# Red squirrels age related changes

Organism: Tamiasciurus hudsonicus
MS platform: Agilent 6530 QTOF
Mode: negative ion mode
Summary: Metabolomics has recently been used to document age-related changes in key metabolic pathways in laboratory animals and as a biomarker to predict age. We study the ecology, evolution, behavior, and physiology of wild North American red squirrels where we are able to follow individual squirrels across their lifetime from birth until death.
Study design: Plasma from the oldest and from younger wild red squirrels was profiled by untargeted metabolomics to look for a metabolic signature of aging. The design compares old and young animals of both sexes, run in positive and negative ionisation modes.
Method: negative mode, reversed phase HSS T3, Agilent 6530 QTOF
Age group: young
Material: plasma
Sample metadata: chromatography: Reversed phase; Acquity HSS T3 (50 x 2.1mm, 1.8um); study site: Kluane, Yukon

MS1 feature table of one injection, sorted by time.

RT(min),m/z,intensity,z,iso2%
11.00,207.048,1.1e3,-,-
11.04,149.061,1.5e3,-,-
11.10,231.124,2.2e3,1,-
11.13,265.851,1.0e3,-,-
11.14,245.139,2.2e3,-,-
11.17,207.052,1.1e3,-,-
11.19,215.868,1.2e3,-,-
11.20,259.816,9.9e2,-,-
11.23,203.128,4.9e3,1,-
11.23,359.171,2.1e3,1,-
11.24,130.954,1.1e3,-,-
11.32,509.238,2.0e3,1,-
11.34,413.167,2.3e3,-,-
11.38,248.961,1.1e3,-,-
11.40,982.991,1.0e3,-,-
11.46,207.051,1.2e3,-,-
11.46,146.937,1.0e3,-,-
11.47,104.954,9.7e2,-,-
11.49,242.944,1.6e3,-,-
11.49,179.055,1.0e3,-,-
11.56,309.102,1.9e3,1,-
11.58,243.124,5.5e3,1,-
11.60,199.098,1.4e3,-,-
11.61,256.955,9.7e2,-,-
11.62,199.095,9.9e2,-,-
11.66,525.234,3.9e3,1,-
11.66,445.190,2.5e3,1,-
11.69,527.250,1.2e3,-,-
11.70,345.156,4.1e3,1,-
11.72,243.123,2.5e3,-,-
11.73,203.127,1.3e3,-,-
11.74,146.937,1.2e3,-,-
11.74,359.173,1.1e3,-,-
11.74,179.057,9.7e2,-,-
11.78,511.252,1.3e3,1,-
11.79,119.947,1.1e3,-,-
11.80,242.944,1.5e3,-,-
11.84,207.051,1.3e3,-,-
11.86,265.852,1.4e3,-,-
11.87,427.163,1.4e3,-,-
11.90,248.963,1.2e3,-,-
11.91,227.089,1.2e3,-,-
11.93,130.952,9.8e2,-,-
11.95,345.155,2.2e3,1,-
11.97,130.957,1.0e3,-,-
11.98,245.138,1.1e3,-,-
11.99,259.815,9.7e2,-,-
12.01,221.843,1.1e3,-,-
12.01,443.192,2.7e3,1,-
12.01,273.171,1.5e3,-,-
12.03,243.123,3.0e3,1,-
12.04,359.129,3.8e3,-,-
12.06,219.847,1.4e3,-,-
12.07,389.125,2.7e3,1,-
12.08,265.849,1.2e3,-,-
12.10,347.150,2.2e3,-,-
12.11,207.051,1.2e3,-,-
12.16,242.946,1.5e3,-,-
12.18,207.933,1.3e3,-,-
12.21,221.845,1.0e3,-,-
12.22,427.162,1.7e3,1,-
12.23,215.869,1.5e3,-,-
12.23,130.952,1.1e3,-,-
12.29,146.942,1.1e3,-,-
12.29,248.961,1.1e3,-,-
12.30,157.086,5.5e3,1,-
12.30,225.111,3.0e3,1,-
12.30,248.960,1.2e3,-,-
12.31,221.842,1.0e3,-,-
12.33,199.097,3.4e3,1,-
12.35,146.937,1.1e3,-,-
12.39,509.239,1.5e3,-,-
12.41,219.849,1.4e3,-,-
12.41,525.234,5.5e3,1,-
12.41,593.226,1.1e3,1,-
12.42,593.229,1.3e3,1,-
12.43,341.124,3.2e3,1,-
12.44,214.145,1.9e3,-,-
12.45,171.102,2.1e3,-,-
12.47,527.249,5.5e3,1,-
12.47,445.191,1.2e3,-,-
12.47,269.841,1.0e3,-,-
12.48,179.055,1.0e3,-,-
12.49,130.951,1.5e3,-,-
12.51,242.944,1.8e3,-,-
12.54,207.931,1.6e3,-,-
12.55,241.107,1.2e3,-,-
12.59,417.195,2.9e3,-,-
12.60,190.928,2.2e3,-,-
12.61,427.161,1.3e3,-,-
12.62,345.156,3.9e3,1,-
12.63,171.102,1.2e3,-,-
12.64,341.124,4.9e3,1,-
12.66,221.845,1.1e3,-,-
12.67,146.943,1.2e3,-,-
12.68,513.268,1.4e3,-,-
12.69,541.265,3.8e3,1,14
12.69,235.925,1.2e3,-,-
12.71,511.256,5.2e3,1,-
12.71,259.816,1.2e3,-,-
12.71,256.956,1.0e3,-,-
12.72,269.839,9.8e2,-,-
12.76,527.249,1.9e3,1,-
12.76,373.150,1.4e3,-,-
12.76,146.941,1.1e3,-,-
12.78,507.223,4.6e3,1,-
12.79,507.224,3.8e3,1,17
12.85,265.851,1.7e3,-,-
12.88,217.865,1.1e3,-,-
12.91,525.235,2.8e3,-,-
12.91,207.049,1.1e3,-,-
12.93,217.862,1.1e3,-,-
12.94,509.240,1.8e3,1,-
12.94,248.960,1.1e3,-,-
12.95,206.974,9.8e2,-,-
12.97,171.102,1.0e3,-,-
12.98,283.154,1.6e3,-,-
13.00,201.112,1.1e3,-,-
13.01,173.118,4.4e3,1,-
13.01,248.963,1.0e3,-,-
13.06,385.181,1.1e3,-,-
13.09,161.045,1.5e3,-,-
13.11,259.816,1.2e3,-,-
13.12,579.244,1.2e3,1,-
13.13,507.224,2.6e3,1,-
13.14,219.847,1.7e3,-,-
13.15,331.154,1.1e3,-,-
13.15,146.939,9.7e2,-,-
13.18,385.187,5.5e3,1,11
13.18,209.094,1.7e3,-,-
13.18,223.095,1.4e3,-,-
13.18,242.947,1.4e3,-,-
13.20,207.051,1.1e3,-,-
13.21,537.234,4.8e3,1,10
13.21,206.972,1.1e3,-,-
13.24,415.180,1.3e3,-,-
13.25,146.938,1.1e3,-,-
13.28,178.977,2.6e3,-,-
13.28,227.092,1.4e3,-,-
13.31,242.944,1.7e3,-,-
13.31,221.844,1.2e3,-,-
13.33,179.055,9.7e2,-,-
13.39,190.930,1.9e3,-,-
13.39,146.942,1.4e3,-,-
13.40,511.254,1.1e3,-,-
13.41,134.867,1.7e3,-,-
13.42,427.164,1.8e3,-,-
13.42,267.848,1.2e3,-,-
13.44,427.161,2.3e3,-,-
13.44,242.946,1.7e3,-,-
13.44,256.953,1.1e3,-,-
13.45,215.870,1.5e3,-,-
13.46,441.177,1.3e3,-,-
13.46,221.844,1.2e3,-,-
13.46,188.950,1.1e3,-,-
13.50,242.943,1.4e3,-,-
13.51,223.098,1.7e3,-,-
13.51,207.050,1.2e3,-,-
13.52,146.943,1.1e3,-,-
13.56,530.278,1.6e3,1,-
13.56,411.238,5.7e3,1,-
13.56,523.220,9.9e2,1,-
13.57,401.210,4.8e3,1,36
13.57,242.944,1.6e3,-,-
13.58,130.948,1.9e3,-,-
13.58,134.868,1.4e3,-,-
13.59,422.184,1.3e3,-,-
13.60,405.192,5.9e3,1,-
13.60,229.145,2.4e3,-,-
13.60,146.939,1.3e3,-,-
13.65,505.208,1.2e3,-,-
13.65,179.057,1.1e3,-,-
13.70,169.087,1.1e3,-,-
13.71,146.940,1.2e3,-,-
13.71,309.901,1.3e3,-,-
13.72,511.254,2.6e3,1,-
13.72,359.173,1.1e3,-,-
13.74,311.900,1.1e3,-,-
13.76,185.118,2.5e3,-,-
13.76,187.133,1.4e3,-,-
13.81,387.202,2.9e3,1,-
13.82,248.962,1.3e3,-,-
13.83,207.050,1.1e3,-,-
13.85,257.819,3.1e3,-,-
13.86,134.869,1.5e3,-,-
13.87,236.078,2.5e3,-,-
13.88,493.244,5.1e3,1,24
13.88,267.847,1.1e3,-,-
13.90,242.945,1.6e3,-,-
13.91,134.866,2.0e3,-,-
13.91,217.865,1.0e3,-,-
13.92,288.619,9.7e2,-,-
13.92,385.187,1.9e3,1,-
13.99,219.849,1.5e3,-,-
14.00,206.972,1.0e3,-,-
14.02,207.929,1.4e3,-,-
14.02,581.258,1.1e3,-,-
14.03,424.198,3.5e3,1,-
14.03,217.866,1.0e3,-,-
14.04,331.192,1.2e3,-,-
14.04,271.837,9.6e2,-,-
14.05,493.154,1.4e3,1,-
14.08,281.140,2.1e3,-,-
14.09,689.302,5.1e3,1,9
14.09,235.925,1.0e3,-,-
14.09,229.144,9.7e2,-,-
14.12,509.240,1.3e3,-,-
14.12,343.142,1.2e3,-,-
14.12,288.619,1.1e3,-,-
14.13,561.232,1.4e3,1,-
14.15,709.268,1.2e3,1,-
14.16,157.087,2.9e3,-,-
14.17,349.201,1.6e3,-,-
14.21,491.229,1.0e3,1,-
14.22,219.847,1.7e3,-,-
14.22,92.928,9.8e2,-,-
14.24,207.138,1.3e3,-,-
14.25,134.865,1.8e3,-,-
14.25,242.947,1.6e3,-,-
14.31,359.171,4.1e3,1,-
14.32,161.045,1.5e3,-,-
14.34,269.839,1.3e3,-,-
14.35,343.140,3.4e3,-,-
14.35,213.113,3.3e3,1,-
14.35,242.945,1.6e3,-,-
14.35,179.055,1.0e3,-,-
14.36,228.160,2.0e3,-,-
14.36,199.133,1.7e3,-,-
14.36,344.145,1.3e3,-,-
14.36,667.334,1.1e3,1,-
14.37,514.284,2.0e3,-,-
14.38,351.218,1.3e3,-,-
14.39,207.931,1.3e3,-,-
14.40,509.238,2.2e3,1,-
14.40,711.283,1.7e3,1,-
14.42,427.196,4.3e3,1,12
14.43,221.844,1.2e3,-,-
14.47,493.243,1.4e3,1,-
14.48,173.117,1.9e3,-,-
14.48,134.868,1.6e3,-,-
14.49,207.928,1.2e3,-,-
14.49,982.991,1.1e3,-,-
14.52,130.947,2.4e3,-,-
14.53,146.938,1.5e3,-,-
14.57,242.947,1.5e3,-,-
14.59,511.254,1.8e3,-,-
14.59,377.198,1.5e3,-,-
14.59,207.932,1.3e3,-,-
14.60,377.195,1.6e3,-,-
14.61,347.184,1.1e3,-,-
14.62,539.251,1.1e3,-,-
14.62,509.238,2.2e3,1,-
14.62,527.249,1.3e3,1,-
14.63,213.113,1.2e3,-,-
14.63,207.050,1.2e3,-,-
14.65,134.866,1.6e3,-,-
14.66,493.245,1.7e3,1,-
14.66,242.944,1.5e3,-,-
14.67,667.334,5.7e3,1,11
14.67,429.213,5.0e3,1,-
14.68,687.286,1.3e3,-,-
14.69,267.848,1.1e3,-,-
14.71,242.946,1.9e3,-,-
14.77,110.976,1.2e3,-,-
14.78,267.850,1.1e3,-,-
14.82,221.082,2.6e3,1,-
14.83,283.156,1.3e3,-,-
14.84,179.054,1.1e3,-,-
14.87,525.239,2.2e3,1,-
14.89,209.086,1.8e3,-,-
14.90,209.084,1.9e3,-,-
14.90,235.925,1.3e3,-,-
14.95,514.283,2.6e3,1,-
14.95,134.866,1.6e3,-,-
14.95,248.961,1.4e3,-,-
14.97,134.891,1.0e3,-,-
14.98,190.928,2.2e3,-,-
15.00,288.619,1.8e3,-,-
15.00,171.102,1.2e3,-,-
15.00,467.193,1.2e3,-,-
15.01,387.201,2.3e3,-,-
15.01,207.931,1.6e3,-,-
15.02,269.839,1.3e3,-,-
15.02,256.955,1.0e3,-,-
15.04,511.255,5.5e3,1,-
15.04,415.194,2.1e3,1,-
15.05,219.846,1.7e3,-,-
15.07,345.155,1.0e3,-,-
15.07,183.102,2.3e3,1,-
15.09,237.111,2.3e3,-,-
15.09,523.222,1.1e3,-,-
15.10,209.834,1.6e3,-,-
15.11,146.936,1.4e3,-,-
15.11,525.256,9.8e2,-,-
15.15,581.259,1.8e3,1,-
15.15,271.835,1.2e3,-,-
15.16,146.941,1.2e3,-,-
15.17,187.874,1.0e3,-,-
15.17,110.976,1.3e3,-,-
15.18,351.218,1.5e3,-,-
15.21,233.862,9.8e2,-,-
15.21,359.104,9.7e2,-,-
15.22,297.131,4.9e3,1,-
15.22,345.167,3.6e3,1,-
15.22,219.847,1.9e3,1,68
15.22,259.816,1.2e3,-,-
15.22,164.836,1.1e3,-,-
15.22,365.120,1.1e3,-,-
15.22,129.092,1.0e3,-,-
15.23,265.852,1.7e3,-,-
15.23,267.848,1.3e3,-,-
15.23,233.861,1.1e3,-,-
15.24,279.865,9.9e2,-,-
15.25,179.054,1.0e3,-,-
15.26,577.228,9.9e2,-,-
15.28,144.924,1.3e3,-,-
15.28,187.133,1.3e3,-,-
15.29,251.096,3.8e3,1,-
15.30,441.177,3.1e3,1,-
15.30,146.938,1.3e3,-,-
15.31,291.159,1.4e3,1,-
15.31,145.928,1.0e3,-,-
15.31,134.890,1.0e3,-,-
15.32,360.239,4.1e3,1,-
15.32,193.088,1.9e3,-,-
15.34,288.618,1.6e3,-,-
15.37,329.161,1.7e3,1,-
15.40,242.945,1.9e3,-,-
15.40,201.889,1.0e3,-,-
15.43,199.133,2.6e3,1,-
15.44,512.266,1.1e3,-,-
15.45,206.972,1.1e3,-,-
15.46,267.160,2.4e3,1,-
15.46,288.618,1.5e3,-,-
15.48,248.961,1.2e3,-,-
15.48,146.937,1.0e3,-,-
15.49,510.252,3.6e3,1,-
15.49,453.214,3.1e3,1,-
15.51,269.139,2.2e3,1,-
15.51,982.995,9.7e2,-,-
15.52,281.137,1.2e3,1,-
15.52,134.892,1.1e3,-,-
15.52,689.302,1.3e3,1,-
15.52,207.101,1.1e3,-,-
15.53,267.848,1.2e3,-,-
15.55,201.115,1.1e3,-,-
15.57,235.924,1.2e3,-,-
15.57,207.050,1.2e3,-,-
15.57,201.889,1.0e3,-,-
15.58,134.865,1.9e3,-,-
15.60,391.213,1.8e3,1,-
15.60,581.258,1.0e3,-,-
15.61,129.128,2.6e3,-,-
15.61,313.118,1.7e3,-,-
15.62,173.118,4.8e3,1,-
15.62,283.154,2.7e3,1,-
15.62,146.938,1.3e3,-,-
15.62,381.185,1.1e3,-,-
15.62,185.117,3.9e3,1,-
15.63,229.143,1.2e3,-,-
15.64,201.142,1.6e3,-,-
15.70,170.943,1.0e3,-,-
15.71,227.128,5.0e3,1,-
15.71,359.186,1.1e3,-,-
15.72,170.870,9.7e2,-,-
15.73,145.930,1.0e3,-,-
15.75,453.214,1.1e3,1,-
15.76,441.176,2.2e3,1,-
15.76,453.211,1.2e3,1,-
15.78,514.283,4.1e3,1,13
15.79,313.119,3.1e3,1,-
15.80,511.255,5.9e3,1,-
15.81,248.961,1.4e3,-,-
15.81,291.066,1.3e3,-,-
15.82,134.890,1.7e3,-,-
15.83,411.239,1.2e3,-,-
15.85,427.196,1.0e3,-,-
15.88,269.839,1.4e3,-,-
15.89,311.099,9.9e2,-,-
15.90,530.279,2.1e3,-,-
15.92,307.060,3.3e3,-,-
15.93,509.242,2.3e3,1,-
15.93,512.264,2.2e3,-,-
16.00,495.261,5.7e3,1,-
16.00,310.162,1.5e3,-,-
16.00,278.152,1.1e3,-,-
16.02,689.302,1.7e3,1,24
16.02,201.889,1.3e3,-,-
16.02,226.145,1.1e3,-,-
16.03,511.255,4.8e3,-,-
16.03,331.155,2.3e3,-,-
16.04,307.061,5.3e3,1,-
16.05,253.106,5.1e3,1,-
16.06,243.076,2.7e3,-,-
16.07,497.275,5.6e3,1,8
16.11,509.253,1.0e3,-,-
16.12,269.838,1.5e3,-,-
16.12,397.153,1.5e3,-,-
16.12,509.246,1.0e3,-,-
16.13,308.064,1.0e3,-,-
